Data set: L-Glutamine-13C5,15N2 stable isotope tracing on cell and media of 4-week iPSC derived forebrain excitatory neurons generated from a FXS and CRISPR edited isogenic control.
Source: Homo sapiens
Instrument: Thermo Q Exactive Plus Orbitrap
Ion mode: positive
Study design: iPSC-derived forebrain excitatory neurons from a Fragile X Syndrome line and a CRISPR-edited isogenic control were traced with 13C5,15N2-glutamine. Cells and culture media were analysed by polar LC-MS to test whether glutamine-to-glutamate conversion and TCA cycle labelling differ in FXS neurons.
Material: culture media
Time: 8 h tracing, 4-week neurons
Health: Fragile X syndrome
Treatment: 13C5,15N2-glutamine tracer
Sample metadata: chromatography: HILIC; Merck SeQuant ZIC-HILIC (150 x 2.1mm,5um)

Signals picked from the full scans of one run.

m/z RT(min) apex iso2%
175.119 6.61 7.4e4 -
140.107 6.61 7.1e4 -
436.342 6.61 6.4e4 -
178.086 6.61 6.0e4 -
144.982 6.63 9.2e5 -
244.098 6.63 7.7e5 -
116.076 6.63 5.1e5 -
260.072 6.63 3.3e5 -
172.116 6.63 3.0e5 -
327.158 6.63 1.6e5 -
116.111 6.63 1.4e5 -
160.076 6.63 9.3e4 -
103.076 6.63 9.2e4 -
232.065 6.63 9.2e4 -
267.071 6.63 8.8e4 -
193.095 6.63 8.7e4 -
429.279 6.63 8.4e4 -
165.102 6.63 8.1e4 -
164.082 6.63 7.6e4 -
103.055 6.63 7.4e4 -
193.108 6.63 6.2e4 -
328.296 6.63 6.0e4 -
311.269 6.63 5.8e4 -
164.107 6.63 5.4e4 -
204.087 6.63 5.0e4 -
146.165 6.66 9.6e5 -
109.076 6.66 2.6e5 -
365.105 6.66 2.3e5 -
183.079 6.66 1.8e5 -
137.071 6.66 1.3e5 -
208.097 6.66 1.3e5 -
363.090 6.66 1.1e5 -
275.104 6.66 1.1e5 -
211.105 6.66 9.5e4 -
140.126 6.66 9.4e4 -
91.055 6.68 9.4e5 -
118.065 6.68 4.5e5 -
171.075 6.68 4.2e5 -
142.096 6.68 4.0e5 -
429.101 6.68 2.1e5 -
